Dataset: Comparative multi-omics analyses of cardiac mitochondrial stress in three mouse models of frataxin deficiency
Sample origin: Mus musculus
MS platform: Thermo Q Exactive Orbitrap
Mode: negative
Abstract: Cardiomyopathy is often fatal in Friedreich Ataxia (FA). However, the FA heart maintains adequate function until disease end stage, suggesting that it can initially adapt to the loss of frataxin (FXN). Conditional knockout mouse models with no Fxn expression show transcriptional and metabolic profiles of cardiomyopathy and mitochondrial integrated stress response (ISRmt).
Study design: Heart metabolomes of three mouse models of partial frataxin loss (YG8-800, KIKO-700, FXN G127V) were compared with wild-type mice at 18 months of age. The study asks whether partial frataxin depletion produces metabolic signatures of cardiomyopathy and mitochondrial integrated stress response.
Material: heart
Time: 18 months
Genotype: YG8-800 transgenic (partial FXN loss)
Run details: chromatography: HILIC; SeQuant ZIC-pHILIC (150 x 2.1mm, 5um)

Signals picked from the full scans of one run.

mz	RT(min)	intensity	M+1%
294.993	7.01	2.5e4	-
110.976	7.03	1.8e5	-
616.290	7.03	1.6e5	37
239.140	7.03	8.4e4	-
668.361	7.03	6.6e4	-
188.093	7.03	5.2e4	-
137.987	7.03	4.7e4	-
154.037	7.03	4.5e4	-
304.103	7.03	3.2e4	-
631.230	7.03	2.9e4	-
265.030	7.03	2.5e4	-
144.103	7.03	2.4e4	-
220.119	7.03	2.2e4	-
212.090	7.06	1.4e5	-
118.051	7.06	4.4e4	-
183.027	7.06	3.2e4	-
213.088	7.06	2.6e4	-
131.084	7.06	2.5e4	-
173.093	7.08	8.8e4	-
325.107	7.08	8.0e4	-
160.061	7.08	6.3e4	-
170.997	7.08	5.9e4	-
426.136	7.08	3.7e4	-
346.112	7.08	3.3e4	-
184.061	7.08	3.1e4	-
404.141	7.08	2.7e4	-
238.128	7.08	2.6e4	-
132.030	7.08	2.3e4	-
167.979	7.08	2.3e4	-
162.031	7.08	2.2e4	-
122.025	7.10	1.8e5	-
189.034	7.10	1.2e5	-
133.052	7.10	6.1e4	-
137.010	7.10	3.7e4	-
177.048	7.10	2.7e4	-
184.098	7.10	2.5e4	-
128.072	7.12	4.7e4	-
119.039	7.12	3.2e4	-
132.012	7.14	1.7e5	-
151.007	7.14	4.6e4	-
164.994	7.16	4.8e4	-
111.045	7.16	2.4e4	-
176.093	7.18	2.5e5	-
149.989	7.18	4.0e4	-
141.011	7.18	3.6e4	-
248.058	7.18	2.8e4	-
181.025	7.18	2.6e4	-
110.958	7.18	2.5e4	-
177.032	7.18	2.4e4	-
180.066	7.18	2.3e4	-
118.918	7.20	1.9e5	-
181.009	7.20	1.4e5	-
266.089	7.20	4.4e4	-
173.045	7.22	1.2e5	-
219.087	7.22	7.8e4	-
462.191	7.22	5.2e4	-
202.029	7.24	2.4e4	-
269.026	7.24	2.4e4	-
303.050	7.27	7.7e4	-
513.082	7.27	2.7e4	-
330.069	7.29	7.3e4	-
352.051	7.29	4.4e4	-
199.022	7.29	2.8e4	-
478.161	7.29	2.6e4	-
305.047	7.29	2.5e4	-
639.139	7.29	2.2e4	-
431.079	7.31	1.4e5	15
189.004	7.31	8.7e4	-
303.081	7.31	6.9e4	-
486.184	7.31	5.8e4	-
325.032	7.31	5.5e4	-
557.136	7.31	4.8e4	-
535.154	7.31	4.5e4	-
508.166	7.31	3.9e4	-
268.070	7.31	3.3e4	-
409.085	7.31	3.0e4	-
459.196	7.31	2.8e4	-
392.120	7.33	2.7e5	19
300.106	7.33	2.6e5	13
410.130	7.33	2.6e5	16
437.214	7.33	2.4e5	25
254.080	7.33	2.0e5	12
382.109	7.33	8.1e4	-
276.062	7.33	4.6e4	-
229.144	7.33	4.3e4	-
322.077	7.33	3.5e4	-
188.056	7.33	2.8e4	-
365.049	7.33	2.8e4	-
407.035	7.33	2.2e4	-
106.981	7.33	2.1e4	-
191.078	7.35	6.5e4	-
409.146	7.35	5.2e4	-
221.030	7.35	4.9e4	-
146.082	7.35	3.7e4	-
82.954	7.35	2.9e4	-
382.097	7.35	2.2e4	-
150.043	7.35	2.1e4	-
133.052	7.37	5.5e4	-
131.057	7.37	2.5e4	-
203.104	7.39	5.6e4	-
246.135	7.39	2.7e4	-
306.156	7.41	2.1e5	15
125.900	7.41	2.5e4	-
127.001	7.43	1.8e5	-
212.090	7.43	9.7e4	-
185.043	7.43	6.6e4	-
388.159	7.43	5.1e4	-
215.065	7.43	2.4e4	-
147.066	7.48	6.8e4	-
227.015	7.48	3.6e4	-
119.039	7.48	3.1e4	-
174.992	7.48	2.5e4	-
125.900	7.50	2.4e4	-
163.007	7.50	2.3e4	-
160.061	7.52	8.3e4	-
109.000	7.52	4.2e4	-
141.011	7.52	4.1e4	-
242.064	7.52	3.8e4	-
119.030	7.52	2.8e4	-
177.032	7.52	2.5e4	-
131.054	7.52	2.4e4	-
246.981	7.56	1.0e5	-
148.007	7.56	3.0e4	-
410.987	7.56	2.3e4	-
203.030	7.56	2.2e4	-
262.955	7.59	2.8e4	-
173.957	7.59	2.5e4	-
220.944	7.59	2.2e4	-
179.014	7.59	2.2e4	-
169.062	7.61	1.2e5	-
299.006	7.61	4.3e4	-
248.021	7.61	3.8e4	-
187.010	7.61	3.2e4	-
345.015	7.63	4.4e4	-
358.045	7.63	2.9e4	-
250.995	7.63	2.8e4	-
366.033	7.63	2.5e4	-
337.015	7.65	3.1e4	-
285.026	7.65	3.0e4	-
216.087	7.65	2.8e4	-
190.018	7.67	8.3e4	-
286.974	7.67	3.1e4	-
227.129	7.67	2.2e4	-
127.999	7.70	2.1e4	-
141.023	7.72	3.9e4	-
355.067	7.72	2.3e4	-
258.062	7.74	1.9e5	11
236.023	7.74	7.0e4	-
373.077	7.74	4.5e4	-
278.055	7.74	2.9e4	-
199.038	7.76	2.7e5	8
163.061	7.76	2.1e5	-
122.025	7.76	1.9e5	-
228.009	7.76	1.3e5	-
285.085	7.76	9.6e4	-
287.017	7.76	7.3e4	-
282.119	7.76	3.6e4	-
367.088	7.76	2.9e4	-
141.012	7.76	2.7e4	-
383.046	7.76	2.5e4	-
224.023	7.76	2.1e4	-
258.075	7.78	2.1e5	9
285.094	7.78	1.8e5	11
94.990	7.78	1.2e5	-
302.099	7.78	7.2e4	-
237.008	7.78	4.1e4	-
269.007	7.78	3.4e4	-
112.012	7.78	2.6e4	-
165.077	7.78	2.5e4	-
339.086	7.78	2.2e4	-
118.015	7.78	2.1e4	-
222.098	7.80	2.9e5	-
233.022	7.80	7.5e4	-
340.070	7.80	6.3e4	-
312.112	7.80	5.5e4	-
347.025	7.80	4.4e4	-
229.000	7.80	4.0e4	-
372.058	7.80	3.2e4	-
230.047	7.83	2.3e5	10
145.014	7.83	1.1e5	-
206.002	7.83	5.0e4	-
319.076	7.83	4.7e4	-
322.060	7.83	4.6e4	-
290.055	7.83	4.1e4	-
83.014	7.83	3.5e4	-
188.036	7.83	3.3e4	-
312.050	7.83	2.8e4	-
208.000	7.83	2.7e4	-
371.149	7.83	2.6e4	-
144.002	7.85	2.8e4	-
454.062	7.85	2.3e4	-
205.072	7.87	8.4e4	-
255.012	7.87	3.4e4	-
179.017	7.87	2.6e4	-
200.000	7.87	2.4e4	-
262.995	7.87	2.4e4	-
130.023	7.89	7.3e4	-
204.970	7.89	5.2e4	-
365.031	7.91	1.1e5	-
387.026	7.91	6.0e4	-
